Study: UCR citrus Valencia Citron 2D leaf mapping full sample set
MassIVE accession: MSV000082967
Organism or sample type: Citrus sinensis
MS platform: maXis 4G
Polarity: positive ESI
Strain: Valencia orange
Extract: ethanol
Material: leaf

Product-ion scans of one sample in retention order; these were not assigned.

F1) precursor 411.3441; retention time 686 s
411.344 100, 95.090 9, 237.979 9, 152.964 9, 301.059 9, 189.014 8, 267.007 8, 305.053 7, 409.363 7

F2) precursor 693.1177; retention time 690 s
693.117 100, 346.976 9, 689.518 7, 202.940 6, 152.045 5, 467.363 5, 227.073 5, 115.072 5, 80.948 5, 223.065 4, 175.978 4, 215.143 4, 414.285 4, 517.402 4, 551.009 4, 639.072 4, 394.296 4, 635.183 3

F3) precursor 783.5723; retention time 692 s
393.298 100, 413.267 41, 394.287 10, 301.086 8, 414.238 8, 301.137 7, 745.498 5, 299.058 5, 395.272 5, 642.275 5, 286.995 5, 472.918 5, 313.268 4, 355.049 4, 501.204 4, 503.111 4, 576.961 4, 650.975 4

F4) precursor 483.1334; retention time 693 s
483.131 100, 226.046 6, 240.098 3, 227.020 3, 211.026 3, 225.047 3, 299.079 2, 373.104 2, 413.258 2, 301.060 2, 374.096 2, 227.045 2, 297.072 1, 284.030 1, 107.090 1, 213.006 1, 224.064 1, 242.091 1

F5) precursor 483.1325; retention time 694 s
483.131 100, 225.058 5, 373.107 5, 357.066 4, 223.062 3, 300.045 3, 209.030 2, 300.083 2, 227.034 2, 219.987 2, 168.039 2, 184.888 2, 298.822 2, 356.076 2, 237.963 2, 338.947 2, 210.009 2, 240.991 2

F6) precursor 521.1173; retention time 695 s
225.042 100, 223.063 81, 299.062 56, 300.062 22, 207.034 19, 226.041 16, 281.050 13, 209.010 13, 227.039 12, 283.028 12, 224.062 12, 301.060 9, 266.998 8, 190.994 7, 297.079 4, 503.106 4, 191.999 4, 283.057 4

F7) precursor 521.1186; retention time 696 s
223.063 100, 225.043 63, 299.060 56, 224.066 26, 300.060 18, 209.013 11, 281.052 11, 226.041 11, 297.079 10, 227.041 8, 207.032 8, 301.057 8, 503.108 5, 266.997 4, 283.035 4, 191.004 4, 505.102 4, 282.050 4

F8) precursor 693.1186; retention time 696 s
693.117 100, 372.100 10, 360.041 9, 216.080 9, 413.262 9, 149.049 9, 92.056 8, 171.009 8, 690.627 8, 223.062 8, 366.963 7, 681.056 6, 284.019 6, 361.029 6, 689.498 6, 690.459 6, 419.985 6, 663.795 5

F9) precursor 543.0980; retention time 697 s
543.105 100, 225.056 30, 299.055 17, 227.036 12, 224.063 10, 115.113 8, 346.967 8, 93.066 7, 372.712 7, 228.895 6, 229.034 6, 248.009 6, 223.063 6, 226.034 6, 227.066 6, 307.062 5, 325.037 5, 282.046 5

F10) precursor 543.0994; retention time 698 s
543.102 100, 225.041 10, 501.324 10, 288.064 7, 506.109 7, 347.277 6, 501.849 6, 226.040 6, 214.153 5, 369.269 5, 236.256 5, 247.172 5, 539.479 4, 433.888 4, 499.338 4, 285.274 4, 224.066 3, 247.129 3

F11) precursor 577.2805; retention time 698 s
577.275 100, 549.284 59, 503.255 50, 550.277 37, 421.241 28, 391.191 22, 460.177 18, 461.201 16, 358.868 15, 504.274 15, 236.993 14, 420.216 13, 242.839 13, 461.233 13, 574.882 12, 447.201 12, 505.248 12, 551.299 12

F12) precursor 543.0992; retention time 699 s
543.100 100, 212.017 14, 495.747 14, 81.035 14, 180.874 12, 301.061 10, 249.076 9, 431.108 9, 452.973 9, 223.067 9, 255.158 9, 539.277 9, 448.113 9, 255.013 8, 117.094 8, 300.053 8, 372.242 7, 227.160 7

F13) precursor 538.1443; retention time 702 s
299.061 100, 223.063 63, 301.055 33, 226.040 28, 207.033 23, 283.031 23, 504.103 20, 300.060 20, 239.093 19, 149.040 16, 314.922 13, 503.103 13, 418.991 12, 281.047 12, 281.289 11, 415.089 11, 228.042 10, 369.208 10

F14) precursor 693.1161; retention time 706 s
693.122 100, 691.469 17, 690.947 14, 646.878 14, 690.009 14, 225.059 13, 301.066 13, 620.835 12, 424.003 11, 439.372 11, 689.969 11, 200.087 9, 589.737 9, 621.801 9, 80.946 8, 244.010 8, 366.929 8, 382.863 8

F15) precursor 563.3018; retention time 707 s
563.300 100, 447.212 11, 435.253 9, 434.239 8, 433.241 6, 419.239 5, 419.198 5, 461.226 4, 561.204 3, 208.047 3, 560.363 3, 561.149 3, 309.128 3, 271.902 3, 503.826 3, 170.033 3, 348.784 3, 244.843 2

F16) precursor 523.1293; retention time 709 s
523.128 100, 223.059 12, 503.098 8, 225.043 6, 520.412 6, 217.160 5, 225.128 5, 344.812 4, 362.047 4, 421.330 4, 251.115 4, 415.041 4, 215.998 4, 224.060 4, 301.067 4, 341.028 4, 418.047 4, 521.381 4

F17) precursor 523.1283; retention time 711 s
523.127 100, 223.065 1, 417.043 1, 514.848 1, 354.764 1, 487.107 1, 219.111 1, 521.169 1, 495.349 1, 503.160 1

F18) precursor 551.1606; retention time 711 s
551.156 100, 295.063 15, 250.187 12, 295.891 10, 369.106 10, 380.875 10, 239.056 10, 269.991 10, 301.022 9, 503.042 8, 523.122 8, 152.959 8, 167.053 8, 254.967 8, 282.069 8, 299.059 8, 509.716 8, 215.999 7

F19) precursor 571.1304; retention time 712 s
571.133 100, 543.098 10, 544.095 6, 546.088 3, 156.093 2, 529.352 2, 545.097 2, 569.221 2, 569.464 2, 257.176 2, 569.141 2, 133.975 2, 190.903 2, 173.152 2, 435.035 2, 402.441 1, 557.377 1, 167.051 1

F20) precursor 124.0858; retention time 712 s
124.086 100, 83.057 4

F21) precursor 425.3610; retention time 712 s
299.060 100, 281.047 69, 267.116 65, 298.169 58, 202.108 52, 265.019 52, 215.087 50, 195.123 48, 225.042 46, 353.816 44, 300.062 42, 282.042 40, 285.007 33, 231.969 23

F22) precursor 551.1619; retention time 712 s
551.158 100, 503.100 30, 299.060 28, 300.065 17, 360.038 14, 415.036 13, 537.490 12, 302.054 12, 239.092 10, 504.116 10, 506.111 10, 147.064 9, 225.042 9, 295.065 9, 284.813 8, 471.990 8, 191.021 8, 327.975 7

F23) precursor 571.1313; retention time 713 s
571.131 100, 543.101 6, 505.103 3, 506.100 2, 301.061 1, 544.092 1, 299.065 1, 300.062 1, 346.978 1, 545.100 1, 546.094 1, 504.103 1, 167.056 1, 503.126 1, 215.180 1, 523.126 1

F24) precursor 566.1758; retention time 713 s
299.062 100, 147.066 25, 300.062 24, 503.109 18, 344.974 18, 505.099 16, 504.100 15, 167.053 14, 543.098 12, 281.054 12, 359.030 12, 301.059 11, 224.059 10, 283.029 8, 225.044 7, 345.980 7, 265.020 7, 149.044 6

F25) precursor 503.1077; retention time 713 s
299.062 100, 300.067 26, 266.996 25, 281.061 22, 415.050 21, 147.059 15, 149.040 15, 344.973 15, 168.056 14, 301.049 14, 220.952 13, 176.992 12, 359.046 11, 317.083 10, 338.915 10, 265.136 10, 282.061 10, 429.088 10

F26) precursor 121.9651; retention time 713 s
121.964 100, 109.516 12

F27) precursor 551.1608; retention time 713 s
551.159 100, 299.057 82, 503.110 41, 300.058 29, 504.106 22, 301.060 21, 415.041 19, 466.224 18, 266.999 18, 415.009 18, 184.847 15, 167.059 13, 289.018 13, 282.061 13, 344.983 13, 133.974 12, 241.092 12, 364.980 12

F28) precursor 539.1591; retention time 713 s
539.157 100, 536.587 11, 80.945 10, 402.887 10, 281.172 9, 343.660 9, 437.921 9, 481.237 9, 228.095 9, 282.277 9, 195.965 8, 262.169 8, 291.984 7, 520.409 7, 417.759 7, 420.111 7, 519.400 7, 537.097 6

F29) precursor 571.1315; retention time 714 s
571.132 100, 543.104 6, 544.102 3, 505.105 2, 301.061 2, 569.185 1, 545.114 1, 506.099 1, 529.407 1, 121.095 1, 546.104 1, 281.046 1, 360.025 1, 482.692 1, 241.091 1, 257.097 1, 225.063 1, 311.211 1

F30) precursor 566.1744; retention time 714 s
299.064 100, 503.098 65, 505.103 46, 281.048 26, 300.060 23, 543.096 23, 225.046 20, 563.293 16, 223.063 15, 301.060 15, 147.066 14, 502.240 14, 345.972 13, 415.031 13, 237.141 13, 285.034 13, 305.250 13, 417.051 13

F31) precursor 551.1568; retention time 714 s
551.157 100, 299.064 19, 549.198 17, 225.042 15, 301.057 14, 168.949 9, 219.977 9, 226.148 8, 283.033 8, 483.969 8, 503.130 8, 521.154 7, 95.007 7, 150.043 7, 505.101 6, 122.095 6, 240.085 6, 317.087 6

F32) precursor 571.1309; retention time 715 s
571.130 100, 545.093 8, 117.090 5, 543.076 5, 543.123 4, 301.066 4, 422.996 4, 506.111 3, 544.081 3, 299.062 3, 567.871 3, 151.957 3, 569.182 3, 81.030 3, 381.185 3, 80.948 2, 154.969 2, 167.045 2

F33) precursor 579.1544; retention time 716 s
579.158 100, 171.137 6, 325.808 6, 488.887 5, 492.867 5, 363.770 5, 197.123 4, 432.187 4, 577.385 4, 541.468 4, 115.108 4, 432.139 4, 537.031 3, 477.007 3, 576.118 3, 453.820 3, 535.289 3, 576.293 3

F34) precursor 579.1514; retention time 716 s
579.154 100, 214.154 11, 524.769 6, 407.205 6, 576.211 6, 535.143 5, 398.144 5, 168.031 5, 171.132 5, 436.947 5, 286.001 5, 519.626 4, 289.179 4, 311.215 4, 464.704 4, 567.227 4, 577.205 4, 577.312 4

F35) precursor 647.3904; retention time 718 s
647.390 100, 645.471 29, 120.107 8, 645.200 8, 492.370 6, 548.627 6, 119.084 6, 383.292 5, 389.052 5, 148.021 5, 644.417 5, 196.866 5, 293.127 5, 333.205 5, 291.216 4, 644.334 4, 442.308 4, 520.395 4

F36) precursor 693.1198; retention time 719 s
693.113 100, 156.112 9, 359.029 9, 378.923 9, 596.718 9, 285.029 8, 688.882 8, 505.103 7, 346.996 6, 690.065 6, 400.959 6, 475.997 6, 569.691 6, 608.985 6, 691.292 6, 572.682 6, 655.064 6, 691.464 6

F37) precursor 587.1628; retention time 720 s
587.163 100, 441.294 7, 431.107 5, 273.136 5, 344.993 4, 268.829 4, 494.908 4, 567.456 4, 261.081 4, 583.905 4, 585.191 4, 211.001 4, 286.010 4, 311.229 4, 414.786 4, 417.038 3, 429.063 3, 531.206 3

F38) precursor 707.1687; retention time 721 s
707.169 100, 373.095 7, 224.057 5, 285.018 4, 299.078 4, 372.107 4, 431.086 3, 297.087 3, 445.129 3, 341.011 3, 126.089 3, 645.483 3, 100.083 3, 244.165 3, 185.121 3, 343.030 3, 356.079 3, 361.032 3

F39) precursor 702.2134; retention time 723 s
371.101 100, 299.060 96, 355.070 91, 225.043 80, 285.010 61, 223.065 50, 445.119 49, 359.030 47, 372.102 43, 373.099 34, 429.089 33, 446.123 30, 356.070 26, 266.996 25, 297.081 24, 207.028 22, 283.033 21, 167.057 21

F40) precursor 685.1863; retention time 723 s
355.069 100, 359.029 87, 371.100 85, 299.063 69, 225.041 64, 223.065 61, 429.088 61, 285.008 58, 445.118 57, 356.071 42, 167.056 38, 266.998 34, 281.050 32, 430.091 30, 357.071 26, 446.123 25, 372.101 23, 360.030 23

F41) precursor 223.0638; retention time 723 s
223.063 100, 191.997 47, 207.034 47, 209.025 35, 155.978 22, 211.001 22, 205.023 21, 170.941 17, 175.967 17, 151.085 16, 196.969 16, 177.960 16, 190.978 16, 190.998 13, 199.990 13, 164.979 13, 171.970 12, 182.963 12

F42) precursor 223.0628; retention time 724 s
223.062 100, 200.972 69, 207.032 63, 182.961 53, 209.011 39, 169.976 24, 180.982 18, 162.101 17, 196.976 17, 199.988 16, 155.976 15, 156.975 12, 207.130 10, 171.981 9

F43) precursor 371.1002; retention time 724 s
225.042 100, 355.072 58, 260.025 45, 285.013 35, 356.070 20, 299.060 18, 190.999 15, 225.072 14, 342.989 14, 283.042 13, 324.962 13, 91.058 11, 183.984 10, 169.049 10, 268.989 10, 226.054 9, 344.015 9, 354.996 9

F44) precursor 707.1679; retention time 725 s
707.167 100, 373.097 5, 299.063 3, 355.069 3, 371.104 3, 372.103 2, 447.116 2, 223.064 2, 357.067 2, 356.067 2, 430.092 2, 429.083 2, 225.046 1, 285.008 1, 359.028 1, 167.057 1, 446.116 1, 300.062 1

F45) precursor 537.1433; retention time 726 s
537.142 100, 227.053 3, 301.054 3, 368.996 2, 236.110 2, 357.069 2, 300.052 1, 517.162 1, 374.090 1, 431.097 1, 373.111 1, 205.195 1, 194.993 1, 291.121 1, 293.127 1, 424.817 1, 533.443 1, 223.053 1

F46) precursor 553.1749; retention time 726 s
553.178 100, 550.635 3, 551.617 3, 135.953 3, 547.011 2, 207.018 1, 422.777 1, 418.780 1, 535.533 1, 237.973 1, 286.996 1, 551.340 1, 304.153 1, 539.144 1, 402.251 1, 479.231 1, 185.893 1, 309.294 1

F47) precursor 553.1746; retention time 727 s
553.174 100, 82.944 2, 537.989 2, 291.127 1, 293.121 1, 550.610 1, 251.065 1, 550.445 1, 135.971 1, 242.845 1, 249.879 1, 209.008 1, 177.102 1, 299.310 1, 190.088 1, 190.892 1, 225.046 1, 215.999 1

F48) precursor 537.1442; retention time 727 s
537.143 100, 227.041 19, 226.043 13, 96.916 10, 318.276 10, 535.409 10, 241.150 9, 358.036 9, 215.990 8, 373.086 8, 293.123 8, 534.051 8, 341.112 7, 207.044 7, 261.160 7, 390.116 7, 165.989 6, 337.197 6

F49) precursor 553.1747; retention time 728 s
553.174 100, 550.623 6, 151.024 4, 151.053 4, 551.163 4, 513.996 4, 551.245 4, 286.017 3, 550.391 3, 392.154 3, 551.647 3, 293.116 2, 548.975 2, 441.302 2, 550.674 2, 421.230 2

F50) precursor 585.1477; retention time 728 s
585.147 100, 534.756 17, 226.039 14, 249.073 13, 241.094 11, 299.055 11, 582.926 10, 225.041 10, 227.037 10, 331.201 9, 333.245 8, 550.084 8, 383.046 8, 467.419 8, 559.114 8, 583.052 8, 283.023 7, 269.193 7

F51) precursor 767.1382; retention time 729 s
767.137 100, 477.003 5, 223.068 5, 167.046 4, 581.108 4, 764.531 4, 175.130 3, 415.035 3, 579.099 3, 508.746 3, 154.060 3, 273.166 3, 542.427 3, 168.035 3, 541.070 3, 754.505 2, 344.996 2, 354.920 2

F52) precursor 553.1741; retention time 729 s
553.177 100, 260.241 22, 550.625 12, 550.431 11, 243.211 10, 550.669 10, 258.111 9, 550.469 9, 248.232 9, 286.835 9, 392.138 8, 427.303 8, 489.236 8, 457.837 7, 355.067 6, 468.680 6, 533.477 6, 190.896 6

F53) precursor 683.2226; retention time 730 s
683.220 100, 681.219 8, 681.169 6, 373.110 5, 584.945 5, 680.457 5, 225.035 4, 285.009 3, 342.789 3, 419.348 3, 507.431 3, 216.007 3, 675.129 3, 681.396 3, 207.021 3, 611.369 3, 556.542 3, 668.448 3

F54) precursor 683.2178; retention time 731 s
683.218 100, 223.066 9, 608.965 8, 681.195 7, 272.181 7, 441.295 7, 680.209 6, 173.116 5, 680.982 5, 101.068 5, 205.065 5, 612.410 5, 659.970 5, 663.475 5, 395.271 5, 91.054 4, 222.086 4, 627.931 4

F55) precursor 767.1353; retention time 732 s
767.138 100, 224.062 3, 373.094 3, 476.995 3, 147.065 3, 418.985 3, 441.295 3, 765.502 3, 357.069 3, 514.714 3, 582.105 3, 173.986 2, 285.012 2, 354.911 2, 199.089 2, 225.038 2, 387.242 2, 415.985 2

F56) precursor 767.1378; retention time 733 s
767.139 100, 80.948 4, 506.069 4, 441.300 3, 374.096 3, 685.977 3, 505.085 3, 727.472 3, 236.151 2, 763.532 2, 565.076 2, 731.854 2, 208.031 2, 299.074 2, 225.070 2, 419.100 2, 580.173 2, 653.087 2

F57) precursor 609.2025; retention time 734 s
609.200 100, 313.271 15, 606.104 14, 352.260 12, 587.981 12, 259.212 11, 430.072 11, 124.114 9, 465.306 8, 284.990 8, 324.977 8, 432.101 8, 481.321 7, 152.041 6, 193.054 6, 278.906 6, 593.261 6, 606.219 6

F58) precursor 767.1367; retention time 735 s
767.136 100, 419.996 8, 184.994 6, 581.084 6, 136.096 6, 415.036 6, 81.030 5, 271.120 5, 506.086 5, 400.970 4, 224.065 4, 344.974 4, 596.642 4, 223.066 4, 359.030 4, 418.990 4, 441.276 4, 576.225 4

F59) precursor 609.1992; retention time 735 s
609.202 100, 256.137 23, 187.996 15, 81.030 12, 441.312 11, 123.080 10, 283.270 10, 472.332 10, 564.296 10, 299.061 9, 441.368 9, 332.932 9, 571.005 9, 607.262 9, 196.133 8, 229.014 8, 607.411 8, 149.020 6

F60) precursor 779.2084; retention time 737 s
779.209 100, 371.100 49, 430.086 48, 300.067 31, 359.029 31, 447.127 20, 267.002 19, 693.979 19, 372.099 19, 373.088 19, 186.125 18, 339.138 18, 361.030 17, 355.071 16, 297.152 15, 357.057 15, 652.317 15, 227.038 14

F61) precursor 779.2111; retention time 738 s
779.211 100, 372.097 20, 371.094 19, 446.126 16, 374.092 15, 359.025 14, 299.061 12, 777.440 11, 223.062 11, 358.060 10, 301.082 10, 373.093 9, 507.400 9, 371.124 8, 342.006 8, 355.068 8, 300.069 8, 445.122 7

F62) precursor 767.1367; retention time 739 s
767.142 100, 159.130 15, 299.059 13, 503.279 13, 239.103 13, 504.119 13, 402.996 12, 353.853 12, 387.858 11, 225.053 11, 457.783 11, 497.975 11, 640.915 10, 641.626 10, 764.507 10, 173.986 10, 369.792 10, 747.511 9

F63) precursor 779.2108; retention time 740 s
779.208 100, 371.098 34, 373.098 14, 299.056 9, 777.469 7, 359.019 7, 281.047 6, 224.063 6, 775.267 6, 242.088 5, 613.425 5, 374.050 5, 270.026 5, 308.823 5, 432.075 5, 266.998 5, 285.017 5, 615.504 5

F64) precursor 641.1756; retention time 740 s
641.172 100, 639.154 8, 526.330 5, 519.409 5, 199.149 5, 81.019 4, 186.121 4, 387.119 4, 442.277 4, 299.063 4, 184.881 4, 225.050 4, 267.004 4, 469.965 4, 578.172 4, 97.056 3, 281.058 3, 637.421 3

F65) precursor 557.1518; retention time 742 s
557.152 100, 373.098 4, 227.042 3, 375.093 2, 223.064 2, 357.063 2, 225.059 2, 356.070 2, 239.095 2, 374.101 2, 371.100 2, 372.096 2, 355.071 2, 431.082 1, 301.066 1, 447.115 1, 302.059 1, 299.070 1

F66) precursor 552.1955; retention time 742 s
371.104 100, 223.063 52, 372.103 50, 297.079 49, 355.067 48, 239.093 40, 299.064 37, 373.096 30, 356.068 29, 225.049 29, 209.010 23, 429.090 21, 300.067 19, 445.117 18, 281.048 16, 283.022 15, 446.118 14, 266.996 14

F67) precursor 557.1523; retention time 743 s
557.151 100, 373.099 6, 299.062 5, 223.065 4, 225.062 3, 301.063 3, 357.072 3, 225.044 3, 356.067 3, 287.008 3, 227.038 2, 375.087 2, 371.099 2, 355.075 2, 285.012 2, 374.092 2, 224.064 1, 372.102 1

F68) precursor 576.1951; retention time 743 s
225.045 100, 295.102 93, 239.095 81, 576.194 53, 240.094 32, 227.036 26, 355.071 19, 296.101 18, 226.050 17, 313.112 16, 190.070 11, 167.057 11, 149.046 10, 267.998 10, 299.063 10, 222.073 9, 573.131 9, 517.190 8

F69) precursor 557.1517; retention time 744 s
557.153 100, 357.066 9, 227.038 7, 226.042 6, 225.041 5, 301.062 5, 239.094 5, 287.008 4, 356.074 4, 372.103 4, 374.092 4, 283.036 3, 285.033 3, 300.064 3, 431.078 3, 223.072 3, 224.062 3, 299.058 3

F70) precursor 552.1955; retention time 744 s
225.044 100, 371.100 96, 223.060 73, 355.070 66, 356.068 56, 299.061 50, 239.095 42, 285.008 41, 372.103 34, 281.050 31, 297.083 28, 267.002 28, 283.031 26, 300.062 25, 357.068 23, 225.006 17, 226.045 17, 286.003 17

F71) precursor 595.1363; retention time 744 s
299.062 100, 225.043 63, 355.069 44, 297.081 44, 300.062 37, 223.064 31, 281.051 20, 298.082 19, 356.072 17, 283.030 16, 285.008 14, 266.995 13, 226.043 12, 227.023 12, 301.057 11, 207.030 8, 357.066 7, 268.976 7

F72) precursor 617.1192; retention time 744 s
617.117 100, 357.066 8, 223.062 6, 299.063 5, 300.061 5, 301.063 5, 225.050 4, 227.039 3, 267.000 3, 281.050 3, 355.070 3, 285.015 2, 356.075 2, 209.027 2, 297.081 2, 298.089 2, 224.064 2, 302.054 2

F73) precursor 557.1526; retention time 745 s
557.151 100, 301.059 12, 286.025 9, 408.806 9, 243.845 9, 286.803 9, 266.996 8, 299.059 8, 225.060 7, 224.063 7, 302.060 6, 354.255 6, 554.443 6, 554.298 6, 180.865 6, 241.013 6, 359.074 6, 282.049 6

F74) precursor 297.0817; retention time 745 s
281.055 100, 283.032 94, 266.994 79, 248.978 51, 226.034 42, 225.034 37, 270.000 36, 272.944 36, 279.094 36, 149.041 35, 158.964 35, 277.220 33, 227.014 31, 251.039 27, 217.875 25, 230.968 25, 295.165 23, 198.120 21
